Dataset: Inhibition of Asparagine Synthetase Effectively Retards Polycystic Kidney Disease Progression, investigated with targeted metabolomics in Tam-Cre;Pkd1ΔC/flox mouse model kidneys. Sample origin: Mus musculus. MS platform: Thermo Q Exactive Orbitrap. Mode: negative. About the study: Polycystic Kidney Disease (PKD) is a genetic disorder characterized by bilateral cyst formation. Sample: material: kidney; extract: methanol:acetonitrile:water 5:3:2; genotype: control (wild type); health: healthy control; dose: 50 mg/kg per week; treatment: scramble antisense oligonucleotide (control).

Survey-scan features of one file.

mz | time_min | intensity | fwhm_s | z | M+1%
623.345 | 1.95 | 1.7e5 | 1 | - | -
209.103 | 1.95 | 9.8e4 | 5 | - | -
205.107 | 1.95 | 8.5e4 | 8 | - | -
719.441 | 1.95 | 8.3e4 | 1 | - | -
106.041 | 1.96 | 3.4e5 | 2 | - | -
528.273 | 1.96 | 1.6e5 | 1 | - | -
183.012 | 1.96 | 1.4e5 | 1 | - | -
401.218 | 1.96 | 1.1e5 | 2 | - | -
552.273 | 1.96 | 1.1e5 | 2 | - | -
407.244 | 1.96 | 1.0e5 | 1 | - | -
399.203 | 1.96 | 6.2e4 | 3 | - | -
237.098 | 1.96 | 7.1e5 | 10 | - | -
138.020 | 1.96 | 6.3e5 | 2 | - | -
597.305 | 1.96 | 4.5e5 | 1 | 1 | 25
386.237 | 1.96 | 3.2e5 | 1 | - | -
434.237 | 1.96 | 1.9e5 | 1 | - | -
410.237 | 1.96 | 1.9e5 | 1 | - | -
522.284 | 1.96 | 1.5e5 | 2 | - | -
557.309 | 1.96 | 1.4e5 | 1 | - | -
641.091 | 1.96 | 1.1e5 | 21 | - | -
273.135 | 1.96 | 7.2e4 | 2 | - | -
329.197 | 1.97 | 3.0e5 | 2 | - | -
337.185 | 1.97 | 2.5e5 | 2 | - | -
329.176 | 1.97 | 1.7e5 | 1 | - | -
689.397 | 1.97 | 1.5e5 | 1 | - | -
169.087 | 1.97 | 1.2e5 | 6 | - | -
256.192 | 1.97 | 1.2e5 | 1 | - | -
432.222 | 1.97 | 1.2e5 | 2 | - | -
433.236 | 1.97 | 1.0e5 | 2 | - | -
369.220 | 1.97 | 1.0e5 | 1 | - | -
317.216 | 1.97 | 8.1e4 | 2 | - | -
457.236 | 1.97 | 6.0e4 | 1 | - | -
405.141 | 1.97 | 2.2e5 | 2 | - | -
393.172 | 1.97 | 1.8e5 | 3 | - | -
580.269 | 1.97 | 1.6e5 | 1 | 1 | 28
341.179 | 1.97 | 8.4e4 | 1 | - | -
425.110 | 1.97 | 3.8e5 | 2 | - | -
556.268 | 1.97 | 3.8e5 | 1 | - | -
557.289 | 1.97 | 3.3e5 | 2 | - | -
269.046 | 1.97 | 2.3e5 | 1 | - | -
483.273 | 1.97 | 2.0e5 | 2 | - | -
258.153 | 1.97 | 1.8e5 | 4 | - | -
651.376 | 1.97 | 1.7e5 | 1 | - | -
81.296 | 1.97 | 1.6e5 | 1 | - | -
208.105 | 1.97 | 1.2e5 | 10 | - | -
806.582 | 1.97 | 7.3e4 | 7 | - | -
287.223 | 1.97 | 7.0e4 | 2 | - | -
819.596 | 1.98 | 4.5e5 | 15 | - | -
362.237 | 1.98 | 3.6e5 | 2 | 1 | 17
323.190 | 1.98 | 1.8e5 | 1 | - | -
474.344 | 1.98 | 1.4e5 | 2 | - | -
272.169 | 1.98 | 1.3e5 | 2 | - | -
709.366 | 1.98 | 1.0e5 | 2 | - | -
374.201 | 1.98 | 1.0e5 | 1 | - | -
407.187 | 1.98 | 1.0e5 | 3 | - | -
183.013 | 1.98 | 1.0e5 | 2 | - | -
335.190 | 1.98 | 9.9e4 | 1 | - | -
149.061 | 1.98 | 5.9e4 | 1 | - | -
150.002 | 1.98 | 7.4e5 | 1 | - | -
509.289 | 1.98 | 5.2e5 | 2 | 1 | 24
277.144 | 1.98 | 2.8e5 | 1 | - | -
713.352 | 1.98 | 2.7e5 | 1 | - | -
177.092 | 1.98 | 1.7e5 | 2 | - | -
255.160 | 1.98 | 1.4e5 | 3 | - | -
332.174 | 1.98 | 1.2e5 | 4 | - | -
295.086 | 1.98 | 1.1e5 | 10 | - | -
820.516 | 1.98 | 1.1e5 | 1 | - | -
609.214 | 1.98 | 9.3e4 | 1 | - | -
610.409 | 1.98 | 7.7e4 | 5 | - | -
225.113 | 1.98 | 7.4e4 | 6 | - | -
485.279 | 1.99 | 5.7e5 | 1 | 1 | 26
303.200 | 1.99 | 2.6e5 | 2 | - | -
238.098 | 1.99 | 1.0e5 | 8 | - | -
435.241 | 1.99 | 9.6e4 | 4 | - | -
215.129 | 1.99 | 8.9e4 | 3 | - | -
271.228 | 1.99 | 7.6e4 | 5 | - | -
182.955 | 1.99 | 7.1e4 | 7 | - | -
847.617 | 1.99 | 6.4e4 | 5 | - | -
215.165 | 1.99 | 6.9e5 | 2 | 1 | 14
388.253 | 1.99 | 3.5e5 | 1 | 1 | 26
485.249 | 1.99 | 3.2e5 | 1 | - | -
529.305 | 1.99 | 3.1e5 | 1 | - | -
739.511 | 1.99 | 2.3e5 | 15 | - | -
612.261 | 1.99 | 2.0e5 | 2 | - | -
313.145 | 1.99 | 1.5e5 | 1 | - | -
299.186 | 1.99 | 1.5e5 | 2 | - | -
832.598 | 1.99 | 1.2e5 | 11 | - | -
415.197 | 1.99 | 9.1e4 | 6 | - | -
400.216 | 1.99 | 8.1e4 | 1 | - | -
636.350 | 1.99 | 7.4e4 | 2 | - | -
559.304 | 1.99 | 7.3e4 | 1 | - | -
115.004 | 1.99 | 7.1e4 | 11 | - | -
199.134 | 2.00 | 4.6e5 | 2 | 1 | 15
351.217 | 2.00 | 3.5e5 | 1 | - | -
409.236 | 2.00 | 3.2e5 | 2 | - | -
66.591 | 2.00 | 3.1e5 | 1 | - | -
415.234 | 2.00 | 2.8e5 | 2 | - | -
638.331 | 2.00 | 2.4e5 | 1 | - | -
573.331 | 2.00 | 2.4e5 | 1 | - | -
923.506 | 2.00 | 1.6e5 | 1 | 1 | 45
530.301 | 2.00 | 1.4e5 | 1 | - | -
617.357 | 2.00 | 1.2e5 | 1 | - | -
367.231 | 2.00 | 1.2e5 | 2 | - | -
439.125 | 2.00 | 9.7e4 | 1 | - | -
699.245 | 2.00 | 8.7e4 | 1 | - | -
371.084 | 2.00 | 7.1e4 | 15 | - | -
653.302 | 2.00 | 6.7e4 | 1 | - | -
251.114 | 2.00 | 6.5e4 | 8 | - | -
375.308 | 2.00 | 6.0e4 | 3 | - | -
366.222 | 2.00 | 4.0e5 | 3 | - | -
604.362 | 2.00 | 4.0e5 | 2 | 1 | 40
395.244 | 2.00 | 3.5e5 | 1 | - | -
439.270 | 2.00 | 2.6e5 | 1 | - | -
483.297 | 2.00 | 2.0e5 | 1 | - | -
596.393 | 2.00 | 1.8e5 | 4 | 1 | 41
527.323 | 2.00 | 1.7e5 | 1 | - | -
590.346 | 2.00 | 1.7e5 | 2 | - | -
870.618 | 2.00 | 1.6e5 | 13 | - | -
403.196 | 2.00 | 1.2e5 | 2 | - | -
643.319 | 2.00 | 1.2e5 | 1 | - | -
290.197 | 2.00 | 9.8e4 | 1 | - | -
556.326 | 2.00 | 7.2e4 | 1 | - | -
445.138 | 2.00 | 6.0e4 | 4 | - | -
78.919 | 2.01 | 5.5e5 | 9 | - | -
804.576 | 2.01 | 4.3e5 | 9 | 1 | 48
448.274 | 2.01 | 3.8e5 | 2 | 1 | 23
746.553 | 2.01 | 1.3e5 | 8 | - | -
571.348 | 2.01 | 9.7e4 | 1 | - | -
308.197 | 2.01 | 8.7e4 | 3 | - | -
411.242 | 2.01 | 8.5e4 | 1 | - | -
241.108 | 2.01 | 6.0e4 | 2 | - | -
474.257 | 2.01 | 4.2e5 | 2 | 2 | 40
561.814 | 2.01 | 3.6e5 | 1 | 2 | 52
481.295 | 2.01 | 2.0e5 | 1 | - | -
753.383 | 2.01 | 1.9e5 | 2 | 1 | 54
342.783 | 2.01 | 1.1e5 | 1 | - | -
340.785 | 2.01 | 8.8e4 | 1 | - | -
788.524 | 2.01 | 6.5e4 | 6 | - | -
165.056 | 2.02 | 5.0e5 | 2 | - | -
257.176 | 2.02 | 4.5e5 | 2 | - | -
403.213 | 2.02 | 4.3e5 | 2 | 1 | 32
389.197 | 2.02 | 4.1e5 | 2 | 1 | 21
486.257 | 2.02 | 2.9e5 | 1 | 2 | 49
740.523 | 2.02 | 1.0e5 | 4 | - | -
784.506 | 2.02 | 8.8e4 | 9 | - | -
221.129 | 2.02 | 7.7e4 | 3 | - | -
455.267 | 2.02 | 7.4e4 | 6 | - | -
833.516 | 2.02 | 6.9e4 | 5 | - | -
509.261 | 2.02 | 6.3e4 | 1 | - | -
417.211 | 2.02 | 6.9e5 | 2 | 1 | 23
391.225 | 2.02 | 6.4e5 | 1 | - | -
759.566 | 2.02 | 4.5e5 | 15 | 1 | 49
417.156 | 2.02 | 3.9e5 | 2 | 1 | 28
353.215 | 2.02 | 3.5e5 | 2 | 1 | 22
106.041 | 2.02 | 3.0e5 | 1 | - | -
239.165 | 2.02 | 2.2e5 | 2 | - | -
403.140 | 2.02 | 1.8e5 | 1 | - | -
232.098 | 2.02 | 1.5e5 | 1 | - | -
363.221 | 2.02 | 1.2e5 | 1 | - | -
925.522 | 2.02 | 9.9e4 | 1 | - | -
840.573 | 2.02 | 9.2e4 | 5 | - | -
236.105 | 2.02 | 8.7e4 | 1 | - | -
499.265 | 2.02 | 7.4e4 | 1 | - | -
209.155 | 2.02 | 7.2e4 | 1 | - | -
714.508 | 2.02 | 6.7e4 | 11 | - | -
868.607 | 2.02 | 6.0e5 | 14 | 1 | 53
697.357 | 2.02 | 2.0e5 | 1 | - | -
285.171 | 2.02 | 1.4e5 | 2 | - | -
654.362 | 2.02 | 1.3e5 | 1 | - | -
342.247 | 2.02 | 1.2e5 | 11 | - | -
678.362 | 2.02 | 1.1e5 | 1 | - | -
93.001 | 2.02 | 7.2e4 | 3 | - | -
277.217 | 2.02 | 6.8e4 | 3 | - | -
482.756 | 2.02 | 6.6e4 | 4 | - | -
371.226 | 2.02 | 6.5e4 | 16 | - | -
159.066 | 2.02 | 6.3e4 | 17 | - | -
500.278 | 2.02 | 6.1e4 | 10 | - | -
270.208 | 2.03 | 6.6e5 | 1 | 1 | 16
738.508 | 2.03 | 5.4e5 | 15 | - | -
475.265 | 2.03 | 5.3e5 | 2 | 2 | 66
390.269 | 2.03 | 3.2e5 | 1 | 1 | 23
808.514 | 2.03 | 2.7e5 | 9 | - | -
745.550 | 2.03 | 2.4e5 | 9 | - | -
828.576 | 2.03 | 2.3e5 | 9 | 1 | 50
351.221 | 2.03 | 2.2e5 | 1 | - | -
152.035 | 2.03 | 1.7e5 | 3 | - | -
291.160 | 2.03 | 1.6e5 | 2 | - | -
692.451 | 2.03 | 1.2e5 | 4 | - | -
866.591 | 2.03 | 1.1e5 | 6 | - | -
480.333 | 2.03 | 7.1e4 | 2 | - | -
309.171 | 2.03 | 6.5e5 | 2 | 1 | 19
469.284 | 2.03 | 5.2e5 | 2 | 1 | 23
225.150 | 2.03 | 1.9e5 | 2 | - | -
511.304 | 2.03 | 1.7e5 | 1 | - | -
389.292 | 2.03 | 1.6e5 | 5 | - | -
432.279 | 2.03 | 1.6e5 | 1 | 1 | 38
792.576 | 2.03 | 9.0e4 | 8 | - | -
143.108 | 2.04 | 3.7e5 | 2 | - | -
513.310 | 2.04 | 2.8e5 | 1 | - | -
846.614 | 2.04 | 2.3e5 | 14 | - | -
